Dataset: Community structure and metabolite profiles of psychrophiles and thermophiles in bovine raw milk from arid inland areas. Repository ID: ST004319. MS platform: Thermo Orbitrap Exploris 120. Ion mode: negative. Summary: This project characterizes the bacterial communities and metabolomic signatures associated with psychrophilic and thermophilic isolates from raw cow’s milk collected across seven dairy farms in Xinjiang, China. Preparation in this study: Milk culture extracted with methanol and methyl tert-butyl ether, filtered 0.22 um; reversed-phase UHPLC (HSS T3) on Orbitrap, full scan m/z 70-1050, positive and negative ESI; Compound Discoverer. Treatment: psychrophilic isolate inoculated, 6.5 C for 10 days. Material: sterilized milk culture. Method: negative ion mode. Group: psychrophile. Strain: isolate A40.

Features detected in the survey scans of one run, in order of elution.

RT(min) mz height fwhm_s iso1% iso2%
7.22 788.5536 1.4e5 4 - -
7.22 543.4469 1.4e5 8 - -
7.22 745.3942 1.3e5 2 - -
7.22 860.6462 1.3e5 1 - -
7.22 958.6214 1.3e5 8 - -
7.22 575.1113 1.1e5 8 - -
7.22 917.7163 1.0e5 3 - -
7.22 859.6747 1.9e5 16 - -
7.22 887.6941 1.4e5 12 - -
7.22 585.3000 1.4e5 9 - -
7.22 700.1712 1.3e5 7 - -
7.22 944.6193 1.3e5 2 83 -
7.22 621.2755 1.2e5 3 - -
7.22 529.1824 1.2e5 3 - -
7.22 903.7552 1.2e5 3 - -
7.22 719.3573 1.1e5 3 - -
7.23 670.4565 1.8e5 5 - -
7.23 508.3519 1.6e5 8 - -
7.23 559.4788 1.5e5 2 - -
7.23 698.3890 1.5e5 20 - -
7.23 459.3529 1.4e5 7 - -
7.23 343.8869 1.3e5 3 - -
7.23 891.1752 1.1e5 2 - -
7.23 606.4848 1.7e5 4 - -
7.24 227.2024 1.9e5 3 - -
7.24 284.2686 1.5e5 34 - -
7.24 567.4118 2.0e5 1 - -
7.24 912.7726 1.6e5 2 - -
7.24 311.1700 1.5e5 3 - -
7.24 700.3898 1.4e5 2 - -
7.24 535.3849 1.4e5 2 - -
7.24 782.0993 1.3e5 2 - -
7.24 743.5468 1.1e5 3 - -
7.24 661.3777 1.1e5 2 - -
7.25 339.2339 2.0e5 3 - -
7.25 620.2793 1.7e5 10 - -
7.25 688.5256 1.6e5 5 - -
7.25 213.9645 1.6e5 9 - -
7.25 161.9142 1.2e5 1 - -
7.25 740.9860 1.2e5 2 - -
7.26 834.5242 1.4e5 1 - -
7.26 462.0996 1.1e5 3 - -
7.27 494.3626 2.1e5 25 - -
7.27 325.1856 1.7e5 25 - -
7.27 369.3385 1.5e5 8 - -
7.27 814.4366 1.4e5 14 - -
7.27 890.7135 1.3e5 2 - -
7.27 719.3564 1.1e5 4 - -
7.27 473.8737 2.0e5 12 - -
7.27 817.5733 1.9e5 17 - -
7.27 886.5570 1.8e5 21 - -
7.27 294.8322 1.7e5 2 - -
7.27 256.2373 1.3e5 1 - -
7.27 125.9294 1.2e5 5 - -
7.28 715.1312 1.8e5 15 - -
7.28 112.9861 1.6e5 12 - -
7.28 685.4837 1.4e5 2 - -
7.28 591.4677 1.4e5 3 - -
7.28 943.5702 1.4e5 4 - -
7.28 897.5642 1.4e5 3 - -
7.28 576.1871 1.4e5 4 - -
7.28 838.1947 1.2e5 5 - -
7.28 447.0848 1.1e5 3 - -
7.28 725.1607 1.9e5 2 - -
7.28 961.6089 1.8e5 8 - -
7.28 662.1455 1.8e5 8 - -
7.28 865.5925 1.7e5 12 - -
7.28 368.9776 1.6e5 8 - -
7.28 736.5244 1.5e5 5 - -
7.28 846.1099 1.5e5 4 - -
7.28 778.5650 1.4e5 3 - -
7.28 789.1727 1.4e5 3 - -
7.28 827.1629 1.3e5 4 - -
7.28 819.4148 1.2e5 7 - -
7.28 698.6329 1.1e5 3 - -
7.29 631.3064 1.8e5 34 - -
7.29 630.3908 1.6e5 7 - -
7.29 714.3112 1.5e5 6 - -
7.29 474.3765 1.5e5 2 - -
7.29 646.1316 1.2e5 1 - -
7.29 700.1719 1.1e5 3 - -
7.30 715.5179 1.7e5 6 - -
7.30 724.9888 1.3e5 3 - -
7.30 611.1631 1.1e5 6 - -
7.30 327.2342 2.1e5 2 - -
7.30 447.3526 2.0e5 3 - -
7.30 647.1303 1.8e5 3 - -
7.31 409.2224 1.9e5 11 - -
7.31 742.6223 1.4e5 4 - -
7.31 134.8658 1.3e5 2 - -
7.31 160.9360 1.3e5 5 - -
7.31 382.2524 1.1e5 3 - -
7.31 778.3943 1.5e5 8 - -
7.31 117.9328 1.4e5 4 - -
7.32 327.1133 1.1e5 5 - -
7.32 654.4799 1.4e5 2 - -
7.32 327.2916 1.2e5 4 - -
7.32 898.5665 1.1e5 4 - -
7.32 985.7522 9.7e4 3 - -
7.33 588.4412 1.6e5 2 - -
7.33 806.5905 1.5e5 4 - -
7.33 873.5764 1.0e5 3 - -
7.33 455.2335 1.9e5 2 - -
7.34 125.9294 1.2e5 7 - -
7.34 130.0878 1.2e5 8 - -
7.34 424.4253 1.0e5 2 - -
7.34 349.2425 1.8e5 6 - -
7.34 990.7721 1.8e5 20 - -
7.34 707.2836 1.6e5 7 - -
7.34 679.4580 1.5e5 11 - -
7.34 983.7283 1.4e5 7 - -
7.34 707.4891 1.3e5 2 - -
7.34 652.5548 1.2e5 5 - -
7.34 699.5997 1.1e5 3 - -
7.35 869.5621 1.3e5 4 - -
7.35 579.0359 1.2e5 2 - -
7.35 982.2079 1.2e5 2 - -
7.35 622.1938 1.2e5 4 - -
7.36 877.5104 1.4e5 10 - -
7.36 685.4849 1.1e5 2 - -
7.36 774.1817 1.3e5 3 - -
7.36 447.0851 1.1e5 6 - -
7.36 299.7773 9.8e4 3 - -
7.37 763.4035 1.3e5 5 - -
7.37 511.0978 1.3e5 8 - -
7.37 727.6676 1.2e5 4 - -
7.37 778.5641 1.1e5 4 - -
7.37 694.6020 2.1e5 16 - -
7.37 781.4452 1.8e5 4 - -
7.37 671.5059 1.8e5 3 - -
7.37 958.7443 1.6e5 12 - -
7.37 606.4857 1.5e5 6 - -
7.37 520.1790 1.2e5 3 - -
7.37 725.1607 1.2e5 3 - -
7.37 782.0987 1.2e5 5 - -
7.37 713.6159 1.1e5 3 - -
7.37 793.2857 1.1e5 3 - -
7.37 966.2194 1.0e5 3 - -
7.38 723.3444 2.1e5 6 - -
7.38 726.6269 1.7e5 9 - -
7.38 913.7747 1.0e5 3 - -
7.38 814.5545 1.7e5 3 - -
7.38 922.7151 1.7e5 4 - -
7.38 959.5997 1.6e5 6 - -
7.38 686.4295 1.4e5 7 - -
7.38 733.5049 1.4e5 4 - -
7.39 887.6932 1.6e5 2 - -
7.39 962.7534 1.5e5 3 - -
7.39 915.7168 1.3e5 2 - -
7.39 932.7271 1.3e5 8 - -
7.39 780.2152 1.3e5 2 - -
7.39 744.3952 2.0e5 40 - -
7.39 788.5533 1.6e5 8 - -
7.39 724.3470 1.3e5 2 - -
7.39 698.3893 1.2e5 3 - -
7.39 381.3386 9.8e4 2 - -
7.40 879.5589 1.7e5 12 - -
7.40 488.3924 1.3e5 3 - -
7.40 701.3456 1.1e5 4 - -
7.41 327.2915 1.6e5 3 - -
7.41 763.5797 1.1e5 3 - -
7.41 960.6051 1.5e5 5 - -
7.41 702.4125 1.4e5 2 - -
7.41 866.5947 1.2e5 3 - -
7.41 742.6209 1.1e5 2 - -
7.42 945.6187 1.4e5 7 - -
7.42 213.9646 1.4e5 3 - -
7.42 753.2294 1.3e5 1 - -
7.42 299.7772 1.2e5 2 - -
7.42 698.4874 1.6e5 3 - -
7.42 897.5651 1.1e5 3 - -
7.42 903.7531 1.1e5 2 - -
7.43 341.3070 1.8e5 5 - -
7.43 486.8832 1.7e5 5 - -
7.43 685.4888 1.3e5 3 - -
7.43 797.5454 1.4e5 8 - -
7.43 715.5155 1.3e5 5 - -
7.43 760.5566 1.2e5 2 - -
7.43 256.2371 1.1e5 2 - -
7.43 626.4847 1.8e5 4 - -
7.43 114.9373 1.1e5 1 - -
7.44 792.2880 1.7e5 8 - -
7.44 779.3959 1.5e5 4 - -
7.44 682.5135 1.5e5 2 - -
7.44 814.5551 1.5e5 1 - -
7.44 613.1605 1.5e5 2 - -
7.45 702.5843 1.4e5 2 - -
7.45 700.5024 2.0e5 2 - -
7.45 640.2812 1.9e5 4 - -
7.45 163.1086 1.9e5 2 - -
7.45 557.4262 1.7e5 2 - -
7.45 675.3616 1.6e5 2 - -
7.45 758.3575 1.5e5 1 - -
7.46 856.5333 1.7e5 3 - -
7.46 662.2799 1.6e5 2 - -
7.46 797.5976 1.4e5 2 - -
7.46 664.3070 1.3e5 4 - -
7.46 733.0794 1.9e5 3 - -
7.47 659.1904 1.6e5 3 - -
7.48 529.3177 1.7e5 2 - -
